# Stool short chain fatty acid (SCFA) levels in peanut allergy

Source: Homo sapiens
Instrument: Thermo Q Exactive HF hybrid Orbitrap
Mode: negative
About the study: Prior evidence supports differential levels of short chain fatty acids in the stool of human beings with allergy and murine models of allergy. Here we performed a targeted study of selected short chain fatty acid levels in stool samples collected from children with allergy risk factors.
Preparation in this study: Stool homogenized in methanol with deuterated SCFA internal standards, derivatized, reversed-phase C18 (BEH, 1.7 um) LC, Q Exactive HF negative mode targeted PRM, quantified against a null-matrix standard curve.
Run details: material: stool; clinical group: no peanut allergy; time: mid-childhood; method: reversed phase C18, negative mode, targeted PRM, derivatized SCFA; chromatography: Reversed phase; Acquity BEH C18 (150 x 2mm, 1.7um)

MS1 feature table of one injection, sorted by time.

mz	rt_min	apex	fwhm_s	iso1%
192.971	9.41	4.8e3	6	-
301.919	9.42	1.8e4	14	-
250.888	9.42	9.9e3	11	-
429.860	9.42	9.1e3	11	-
199.899	9.42	7.5e3	6	-
343.868	9.42	1.2e4	12	-
200.933	9.43	7.0e3	11	-
433.837	9.43	5.4e3	2	-
308.917	9.43	2.2e4	13	-
185.006	9.43	5.0e3	2	-
253.955	9.44	1.9e4	13	-
293.885	9.44	1.2e4	12	-
266.924	9.44	1.1e4	12	-
309.857	9.44	1.1e4	11	-
294.885	9.44	8.8e3	11	-
370.105	9.44	7.8e3	3	-
201.113	9.44	7.3e3	10	-
325.907	9.44	6.7e3	10	-
342.948	9.44	6.3e3	10	-
435.895	9.44	5.2e3	5	-
355.856	9.44	5.1e3	5	-
204.937	9.44	5.1e3	11	-
411.855	9.44	4.8e3	4	-
390.875	9.44	1.1e4	12	-
324.883	9.44	1.0e4	12	-
255.922	9.44	6.9e3	10	-
463.078	9.44	6.9e3	3	-
324.859	9.44	5.7e3	7	-
272.955	9.44	5.5e3	8	-
490.097	9.44	1.5e4	2	-
459.128	9.44	1.2e4	3	-
277.915	9.44	1.2e4	11	-
263.890	9.44	5.2e3	6	-
416.847	9.44	5.1e3	7	-
160.935	9.45	1.7e4	12	-
329.839	9.45	1.1e4	12	-
339.912	9.45	8.1e3	3	-
166.955	9.45	6.0e3	8	-
311.834	9.45	5.0e3	2	-
247.963	9.45	4.9e3	10	-
165.894	9.46	1.4e4	11	-
415.138	9.46	1.3e4	3	-
495.089	9.46	1.2e4	3	-
314.924	9.46	7.6e3	11	-
187.133	9.46	6.0e3	5	-
273.919	9.46	1.0e4	11	-
209.921	9.46	5.2e3	10	-
309.871	9.46	5.1e3	10	-
209.834	9.46	4.9e3	4	-
370.887	9.47	1.4e4	12	-
235.863	9.47	1.2e4	4	-
257.082	9.47	1.2e4	1	-
269.086	9.47	1.2e4	3	-
180.930	9.47	1.0e4	4	-
444.892	9.47	6.6e3	7	-
323.939	9.47	5.0e3	4	-
176.817	9.47	1.3e4	4	-
305.918	9.47	1.1e4	12	-
227.129	9.47	1.0e4	3	-
299.149	9.47	8.0e3	11	-
173.118	9.48	9.7e3	3	-
190.888	9.48	6.4e3	11	-
174.996	9.49	2.5e4	10	-
333.136	9.49	1.3e4	13	-
442.005	9.49	1.8e4	5	-
238.144	9.49	1.8e4	2	-
189.921	9.49	1.6e4	14	-
363.988	9.50	2.5e4	6	-
337.100	9.50	2.4e4	1	-
450.038	9.51	2.3e4	4	-
174.997	9.51	2.3e4	4	-
365.985	9.51	1.9e4	6	-
174.915	9.51	1.8e4	3	-
196.117	9.51	2.8e4	4	-
382.051	9.51	2.7e4	3	-
278.094	9.51	2.5e4	5	-
323.156	9.51	2.4e4	4	-
376.014	9.51	2.3e4	4	-
303.116	9.51	2.1e4	3	-
246.936	9.52	3.0e4	34	-
304.143	9.52	3.0e4	3	-
409.036	9.52	2.8e4	5	-
174.914	9.52	2.6e4	6	-
365.141	9.52	2.2e4	13	-
223.128	9.52	1.8e4	3	-
330.158	9.52	1.7e4	3	-
188.933	9.52	1.2e4	3	-
473.174	9.53	2.6e4	4	-
340.009	9.53	2.3e4	6	-
332.923	9.53	1.5e4	5	-
176.817	9.54	1.6e4	3	-
449.015	9.54	1.4e4	2	-
180.929	9.54	1.2e4	7	-
222.088	9.55	1.4e4	9	-
252.997	9.56	1.3e4	2	-
332.995	9.56	1.6e4	2	-
350.098	9.56	1.6e4	2	-
173.118	9.56	1.0e4	2	-
199.898	9.56	9.6e3	1	-
196.947	9.57	1.1e4	5	-
397.221	9.57	8.2e3	1	-
180.812	9.57	6.3e3	3	-
178.815	9.57	1.6e4	6	-
225.149	9.57	1.4e4	2	-
334.993	9.57	1.2e4	2	-
168.030	9.57	9.9e3	12	-
312.137	9.57	1.4e4	2	-
151.039	9.57	1.4e4	14	-
266.131	9.57	1.1e4	2	-
242.176	9.57	7.6e3	19	-
466.875	9.57	7.3e3	2	-
272.955	9.57	5.5e3	5	-
172.982	9.57	5.5e3	15	-
177.952	9.57	5.3e3	3	-
207.877	9.57	4.9e3	3	-
190.947	9.58	1.6e4	26	-
202.961	9.58	5.9e3	10	-
284.932	9.58	5.7e3	32	-
290.874	9.58	5.7e3	15	-
263.890	9.58	5.3e3	21	-
301.935	9.58	5.3e3	3	-
469.227	9.58	1.3e4	3	-
185.006	9.58	5.3e3	3	-
191.931	9.58	4.8e3	4	-
209.921	9.59	7.8e3	5	-
227.129	9.59	9.9e3	4	-
308.157	9.59	8.2e3	10	-
235.990	9.60	1.3e4	5	-
235.864	9.60	6.7e3	2	-
272.945	9.60	5.8e3	32	-
299.149	9.61	6.4e3	13	-
157.086	9.61	5.1e3	8	-
218.970	9.61	4.7e3	12	-
347.012	9.61	5.7e3	2	-
243.010	9.61	5.2e3	10	-
199.899	9.61	7.8e3	15	-
181.016	9.62	9.6e3	6	-
318.062	9.62	7.0e3	5	-
249.905	9.62	5.4e3	16	-
254.921	9.62	5.2e3	7	-
252.924	9.63	2.8e4	5	-
171.980	9.63	1.1e4	4	-
201.932	9.63	6.1e3	65	-
225.916	9.63	6.1e3	16	-
295.882	9.63	5.5e3	13	-
309.870	9.63	5.4e3	9	-
336.157	9.64	1.2e4	7	-
261.100	9.64	4.9e3	2	-
359.075	9.65	5.8e3	2	-
173.944	9.65	5.6e3	6	-
323.939	9.65	4.8e3	5	-
375.844	9.65	5.6e3	10	-
191.930	9.65	5.0e3	7	-
391.897	9.65	4.8e3	4	-
196.946	9.66	6.0e3	2	-
307.856	9.67	8.6e3	33	-
388.879	9.67	5.9e3	6	-
191.931	9.68	4.9e3	6	-
354.896	9.68	5.2e3	4	-
309.100	9.69	1.4e4	3	-
381.089	9.69	6.5e3	4	-
476.110	9.69	9.4e3	3	-
199.898	9.69	5.5e3	14	-
327.164	9.69	5.1e3	4	-
330.237	9.69	4.8e3	2	-
315.074	9.70	2.4e4	3	-
441.137	9.70	6.6e3	3	-
292.871	9.71	4.9e3	2	-
402.147	9.71	1.4e4	3	-
280.939	9.72	5.7e3	16	-
301.935	9.72	5.6e3	47	-
278.971	9.72	5.3e3	29	-
326.855	9.72	4.8e3	3	-
159.102	9.73	5.3e3	28	-
431.229	9.73	6.6e3	3	-
275.906	9.73	5.7e3	13	-
366.888	9.73	5.3e3	12	-
316.888	9.74	5.5e3	19	-
247.887	9.74	4.9e3	11	-
255.037	9.75	1.0e4	3	-
391.897	9.75	5.2e3	21	-
345.096	9.75	5.2e3	2	-
234.158	9.76	5.9e3	70	-
445.832	9.76	4.8e3	5	-
174.996	9.77	2.0e4	5	-
277.185	9.77	1.7e4	27	-
181.016	9.77	9.4e3	5	-
185.006	9.77	5.6e3	16	-
271.902	9.77	5.6e3	26	-
472.246	9.77	7.8e3	3	-
202.961	9.78	4.8e3	12	-
285.048	9.78	1.0e4	3	-
257.082	9.79	1.2e4	3	-
339.909	9.79	6.6e3	14	-
493.225	9.79	4.8e3	2	-
168.920	9.79	4.8e3	24	-
198.922	9.79	4.9e3	3	-
191.931	9.80	5.0e3	3	-
166.955	9.81	8.5e3	30	-
196.946	9.81	7.3e3	11	-
